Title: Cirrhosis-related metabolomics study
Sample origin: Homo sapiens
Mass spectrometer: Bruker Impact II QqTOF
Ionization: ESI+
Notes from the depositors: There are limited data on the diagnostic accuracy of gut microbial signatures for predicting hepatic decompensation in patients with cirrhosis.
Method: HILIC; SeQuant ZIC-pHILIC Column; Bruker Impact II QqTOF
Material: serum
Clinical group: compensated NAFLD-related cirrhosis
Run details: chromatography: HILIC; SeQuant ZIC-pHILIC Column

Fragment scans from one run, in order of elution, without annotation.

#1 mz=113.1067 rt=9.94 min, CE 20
[70.0648,1.00]
[113.1076,0.77]

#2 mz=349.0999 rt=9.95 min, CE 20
[85.0288,0.06]
[169.0353,1.00]
[170.0363,0.06]

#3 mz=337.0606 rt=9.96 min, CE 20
[169.0349,1.00]
[170.0368,0.07]

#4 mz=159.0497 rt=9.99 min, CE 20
[103.0391,1.00]

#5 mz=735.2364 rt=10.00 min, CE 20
[616.1746,1.00]
[617.1830,0.58]
[618.1888,0.27]

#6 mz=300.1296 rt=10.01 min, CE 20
[74.0598,0.30]
[102.0549,0.22]
[120.0655,1.00]
[121.0689,0.05]
[212.0948,0.02]

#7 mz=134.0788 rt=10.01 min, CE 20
[70.0647,0.90]
[71.0495,1.00]

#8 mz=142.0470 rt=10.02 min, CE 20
[85.0277,1.00]

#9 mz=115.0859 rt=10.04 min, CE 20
[70.0648,1.00]

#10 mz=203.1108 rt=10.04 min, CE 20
[85.0284,1.00]
[101.0082,0.35]
[119.0185,0.37]

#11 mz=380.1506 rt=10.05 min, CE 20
[191.0519,0.10]
[203.0518,1.00]
[212.0956,0.11]
[217.0654,0.07]

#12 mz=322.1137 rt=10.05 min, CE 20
[120.0661,0.14]
[142.0468,1.00]
[203.0517,0.54]

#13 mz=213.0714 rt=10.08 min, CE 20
[123.0110,1.00]

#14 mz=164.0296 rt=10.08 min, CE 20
[85.0285,0.47]
[95.0600,0.89]
[103.0384,0.71]
[162.1118,1.00]

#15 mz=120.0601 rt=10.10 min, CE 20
[74.0600,1.00]
[75.0632,0.05]
[84.0442,0.09]
[102.0550,0.17]
[118.0871,0.04]

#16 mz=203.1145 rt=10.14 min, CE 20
[85.0279,1.00]
[101.0093,0.47]
[119.0189,0.54]
[137.0291,0.32]

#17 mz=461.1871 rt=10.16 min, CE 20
[147.0764,0.31]
[169.0578,0.29]
[315.1142,1.00]
[316.1181,0.23]

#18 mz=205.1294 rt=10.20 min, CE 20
[85.0279,1.00]

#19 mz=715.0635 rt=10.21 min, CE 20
[179.0401,0.24]
[338.0495,0.77]
[340.0470,1.00]
[342.0441,0.41]
[393.0499,0.36]
[444.0586,0.19]
[446.0545,0.44]
[448.0505,0.36]
[499.0581,0.35]
[501.0536,0.38]

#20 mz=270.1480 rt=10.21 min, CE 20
[212.0945,1.00]

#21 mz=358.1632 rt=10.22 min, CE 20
[163.0617,0.32]
[212.0943,1.00]

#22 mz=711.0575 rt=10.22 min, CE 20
[177.0436,0.30]
[336.0530,0.45]
[338.0496,1.00]
[340.0473,0.67]
[391.0539,0.40]
[393.0505,0.31]
[444.0576,0.45]
[446.0546,0.45]
[497.0606,0.32]
[499.0573,0.41]

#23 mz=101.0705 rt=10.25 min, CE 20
[84.0450,1.00]

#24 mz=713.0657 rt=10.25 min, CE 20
[177.0433,0.41]
[179.0404,0.48]
[338.0498,1.00]
[340.0464,0.89]
[391.0531,0.36]
[393.0503,0.39]
[444.0565,0.40]
[446.0538,0.60]
[499.0568,0.53]
[501.0545,0.37]

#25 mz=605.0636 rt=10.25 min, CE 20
[338.0508,1.00]

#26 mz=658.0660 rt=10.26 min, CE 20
[338.0504,1.00]

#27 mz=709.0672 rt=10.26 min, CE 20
[177.0432,0.46]
[179.0405,0.25]
[336.0534,0.64]
[338.0497,1.00]
[340.0463,0.41]
[391.0540,0.42]
[444.0565,0.52]
[446.0544,0.37]
[497.0597,0.40]
[499.0572,0.34]

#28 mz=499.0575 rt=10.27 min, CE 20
[177.0414,0.79]
[179.0400,1.00]

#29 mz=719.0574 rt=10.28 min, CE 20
[179.0405,0.33]
[338.0493,0.28]
[340.0466,1.00]
[342.0434,0.93]
[344.0412,0.33]
[395.0469,0.34]
[448.0507,0.50]
[450.0476,0.35]
[501.0551,0.29]
[503.0499,0.43]

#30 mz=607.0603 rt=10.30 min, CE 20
[338.0484,1.00]

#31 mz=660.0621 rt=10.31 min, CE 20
[338.0504,0.98]
[340.0462,1.00]

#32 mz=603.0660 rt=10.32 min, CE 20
[338.0483,1.00]

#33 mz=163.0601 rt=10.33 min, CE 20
[90.0551,1.00]
[103.0396,0.75]
[103.0537,0.44]
[120.0812,0.83]

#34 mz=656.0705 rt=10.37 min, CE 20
[338.0491,1.00]

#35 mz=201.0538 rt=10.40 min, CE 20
[76.0393,0.68]
[126.0215,1.00]

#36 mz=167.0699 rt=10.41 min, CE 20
[83.0607,0.05]
[95.0601,1.00]
[96.0653,0.07]
[120.0810,0.14]
[124.0873,0.23]

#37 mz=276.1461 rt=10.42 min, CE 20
[84.0443,1.00]

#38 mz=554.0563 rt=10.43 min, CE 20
[71.0367,0.29]
[73.0346,0.33]
[177.0434,0.46]
[179.0404,0.46]
[338.0499,1.00]
[339.0481,0.40]
[340.0458,1.00]
[342.0424,0.44]

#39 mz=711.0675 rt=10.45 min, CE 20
[177.0434,0.34]
[179.0404,0.31]
[336.0530,0.41]
[338.0501,1.00]
[340.0472,0.54]
[391.0544,0.39]
[444.0573,0.42]
[446.0539,0.41]
[497.0605,0.32]
[499.0575,0.37]

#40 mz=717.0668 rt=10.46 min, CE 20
[179.0407,0.26]
[338.0495,0.48]
[340.0464,1.00]
[342.0435,0.60]
[393.0489,0.30]
[395.0477,0.31]
[446.0537,0.36]
[448.0513,0.47]
[501.0543,0.43]
[503.0512,0.27]

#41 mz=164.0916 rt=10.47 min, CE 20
[120.0806,1.00]

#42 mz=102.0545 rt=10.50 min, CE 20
[84.0444,1.00]

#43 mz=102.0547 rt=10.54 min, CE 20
[84.0437,1.00]

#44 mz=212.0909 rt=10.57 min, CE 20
[72.0801,0.23]
[90.0917,0.14]
[106.0499,0.84]
[123.0112,0.17]
[212.0948,1.00]

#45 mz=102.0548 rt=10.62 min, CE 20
[84.0443,1.00]

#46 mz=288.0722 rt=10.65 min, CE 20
[85.0274,0.27]
[106.0499,1.00]
[126.0218,0.89]
[168.0321,0.28]
[270.0662,0.18]

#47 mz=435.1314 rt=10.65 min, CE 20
[126.0215,0.57]
[288.0736,1.00]

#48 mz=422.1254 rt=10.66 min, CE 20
[422.1257,1.00]

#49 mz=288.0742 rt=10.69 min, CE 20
[85.0281,0.20]
[97.0287,0.09]
[106.0499,0.65]
[126.0221,1.00]
[128.0193,0.08]
[138.0209,0.20]
[168.0321,0.37]
[252.0522,0.13]
[270.0641,0.16]
[288.0730,0.12]

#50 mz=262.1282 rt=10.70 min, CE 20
[203.0519,0.82]
[262.1306,1.00]

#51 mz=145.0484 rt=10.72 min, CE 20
[84.0442,1.00]
[85.0279,0.03]
[102.0549,0.20]
[130.0499,0.13]

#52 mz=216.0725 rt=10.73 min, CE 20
[156.0408,1.00]

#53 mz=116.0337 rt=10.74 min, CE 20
[70.0649,1.00]

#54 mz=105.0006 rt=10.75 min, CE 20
[104.1074,1.00]

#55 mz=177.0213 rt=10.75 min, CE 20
[70.0648,1.00]
[113.0710,0.46]
[116.0718,0.12]
[118.0865,0.46]
[159.0762,0.32]

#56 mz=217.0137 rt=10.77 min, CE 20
[156.0403,1.00]

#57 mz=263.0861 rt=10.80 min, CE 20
[101.0089,0.39]
[119.0190,0.40]
[203.0528,1.00]

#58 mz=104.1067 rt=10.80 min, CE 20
[104.1072,1.00]

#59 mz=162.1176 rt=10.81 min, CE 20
[103.0386,1.00]

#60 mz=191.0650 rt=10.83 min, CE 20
[74.0237,1.00]

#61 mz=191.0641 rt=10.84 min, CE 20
[70.0285,0.86]
[74.0237,1.00]
[76.0389,0.65]

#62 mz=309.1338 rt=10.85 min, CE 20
[84.0440,0.33]
[97.0282,0.45]
[130.0494,1.00]
[142.0487,0.22]
[208.0601,0.28]
[225.0867,0.34]
[226.0694,0.27]
[273.1072,0.98]
[291.1178,0.54]
[292.1029,0.50]

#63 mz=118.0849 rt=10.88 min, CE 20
[118.0861,1.00]

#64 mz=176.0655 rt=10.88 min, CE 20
[70.0651,0.34]
[118.0868,1.00]

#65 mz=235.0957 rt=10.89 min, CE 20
[84.0441,0.56]
[106.0500,1.00]

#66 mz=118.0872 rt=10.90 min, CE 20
[118.0869,1.00]

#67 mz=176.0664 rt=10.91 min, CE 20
[118.0867,1.00]

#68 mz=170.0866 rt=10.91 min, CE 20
[81.0449,0.12]
[83.0600,0.20]
[95.0605,0.10]
[96.0681,0.18]
[97.0766,0.09]
[109.0752,0.15]
[124.0870,1.00]
[125.0916,0.09]

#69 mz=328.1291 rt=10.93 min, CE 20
[120.0808,0.23]
[264.1198,0.22]
[292.1168,0.26]
[310.1273,1.00]
[311.1313,0.19]

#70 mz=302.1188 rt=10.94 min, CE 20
[302.1235,1.00]

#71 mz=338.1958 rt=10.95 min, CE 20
[262.1279,1.00]
[280.1381,0.80]

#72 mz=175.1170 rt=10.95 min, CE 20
[70.0653,0.32]
[118.0865,1.00]

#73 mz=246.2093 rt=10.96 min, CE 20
[88.0756,0.32]
[246.2065,1.00]

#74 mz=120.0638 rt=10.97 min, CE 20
[118.0863,1.00]

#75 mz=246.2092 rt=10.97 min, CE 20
[246.2066,1.00]

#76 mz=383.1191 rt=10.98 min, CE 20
[203.0521,1.00]

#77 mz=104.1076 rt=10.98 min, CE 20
[104.1072,1.00]

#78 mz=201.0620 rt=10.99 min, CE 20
[98.9753,0.43]
[101.0085,1.00]
[119.0194,0.61]
[137.0302,0.47]

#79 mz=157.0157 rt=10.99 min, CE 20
[98.9753,0.70]
[110.0715,1.00]

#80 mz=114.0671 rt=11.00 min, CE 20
[70.0648,1.00]

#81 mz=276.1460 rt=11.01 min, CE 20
[98.9756,1.00]
[175.0276,0.49]
[262.1266,0.58]

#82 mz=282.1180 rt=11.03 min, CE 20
[72.0805,0.34]
[84.0809,0.19]
[118.0859,0.19]
[216.1221,0.44]
[244.1167,0.47]
[246.0964,0.15]
[262.1276,1.00]
[263.1309,0.21]
[264.1068,0.14]

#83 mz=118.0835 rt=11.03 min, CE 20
[118.0863,1.00]

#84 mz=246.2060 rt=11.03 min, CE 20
[88.0758,0.26]
[246.2062,1.00]

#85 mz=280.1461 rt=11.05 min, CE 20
[72.0802,0.41]
[84.0808,0.17]
[118.0853,0.17]
[130.0867,0.15]
[198.1111,0.14]
[216.1223,0.37]
[244.1175,0.24]
[262.1277,1.00]
[263.1312,0.14]

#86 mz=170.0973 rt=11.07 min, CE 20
[83.0610,0.11]
[96.0678,0.18]
[97.0750,0.08]
[109.0761,0.12]
[124.0868,1.00]

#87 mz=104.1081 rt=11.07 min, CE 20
[104.1077,1.00]

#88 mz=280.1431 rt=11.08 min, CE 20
[72.0807,0.27]
[98.9749,0.23]
[118.0859,0.21]
[130.0857,0.16]
[198.1128,0.21]
[216.1231,0.51]
[244.1169,0.37]
[246.0939,0.15]
[262.1292,1.00]
[264.1117,0.24]

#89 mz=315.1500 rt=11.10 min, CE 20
[315.2290,1.00]

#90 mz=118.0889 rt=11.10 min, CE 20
[118.0863,1.00]

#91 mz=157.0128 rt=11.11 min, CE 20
[98.9756,0.84]
[110.0713,1.00]

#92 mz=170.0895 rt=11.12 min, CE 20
[83.0603,0.16]
[96.0683,0.14]
[97.0765,0.08]
[109.0772,0.19]
[124.0869,1.00]
[125.0913,0.08]
[170.0919,0.10]

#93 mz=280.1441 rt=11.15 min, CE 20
[98.9750,0.42]
[118.0877,0.23]
[198.1099,0.25]
[216.1226,0.52]
[244.1177,0.34]
[262.1274,1.00]
[264.1081,0.23]

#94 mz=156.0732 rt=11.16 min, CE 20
[83.0601,0.21]
[98.9750,0.47]
[110.0709,1.00]
[116.9858,0.25]

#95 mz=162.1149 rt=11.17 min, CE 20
[162.1121,1.00]

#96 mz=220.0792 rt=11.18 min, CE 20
[98.9745,1.00]

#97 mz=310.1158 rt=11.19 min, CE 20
[97.0289,0.50]
[130.0488,0.72]
[273.1075,1.00]
[291.1183,0.61]

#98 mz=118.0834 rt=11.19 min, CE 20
[118.0863,1.00]

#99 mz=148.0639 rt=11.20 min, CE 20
[84.0442,1.00]
[102.0547,0.23]

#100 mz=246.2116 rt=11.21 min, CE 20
[70.0654,1.00]

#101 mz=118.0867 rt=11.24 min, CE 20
[118.0864,1.00]

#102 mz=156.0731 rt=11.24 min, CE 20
[83.0602,0.23]
[93.0449,0.09]
[95.0599,0.12]
[98.9752,0.19]
[110.0714,1.00]
[156.0753,0.09]

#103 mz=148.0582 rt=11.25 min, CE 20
[84.0442,1.00]
[130.0496,0.15]

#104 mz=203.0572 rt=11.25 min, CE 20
[85.0292,0.83]
[101.0081,1.00]
[119.0186,0.81]

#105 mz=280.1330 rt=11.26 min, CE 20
[216.1216,1.00]
[244.1191,0.52]
[262.1272,1.00]
[264.1086,0.46]

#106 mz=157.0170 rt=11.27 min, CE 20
[82.0527,0.09]
[83.0607,0.20]
[93.0449,0.15]
[98.9745,0.27]
[110.0708,1.00]

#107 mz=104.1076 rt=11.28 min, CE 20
[104.1066,1.00]

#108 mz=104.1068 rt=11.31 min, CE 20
[104.1069,1.00]

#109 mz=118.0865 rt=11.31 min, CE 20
[118.0865,1.00]

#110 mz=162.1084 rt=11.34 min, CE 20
[103.0387,1.00]

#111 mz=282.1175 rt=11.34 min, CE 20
[262.1270,1.00]

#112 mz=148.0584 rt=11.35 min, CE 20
[84.0443,1.00]
[102.0546,0.28]
[130.0496,0.14]

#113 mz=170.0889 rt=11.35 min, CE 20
[83.0600,0.16]
[96.0678,0.14]
[109.0765,0.23]
[124.0868,1.00]
[170.0908,0.18]

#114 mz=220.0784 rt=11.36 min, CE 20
[98.9751,1.00]

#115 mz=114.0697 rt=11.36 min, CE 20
[70.0655,1.00]

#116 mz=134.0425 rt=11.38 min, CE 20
[74.0232,1.00]

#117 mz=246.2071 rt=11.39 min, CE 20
[88.0755,0.30]
[246.2060,1.00]

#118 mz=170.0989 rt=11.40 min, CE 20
[83.0606,0.24]
[96.0674,0.27]
[97.0751,0.11]
[109.0769,0.18]
[124.0868,1.00]
[125.0910,0.12]
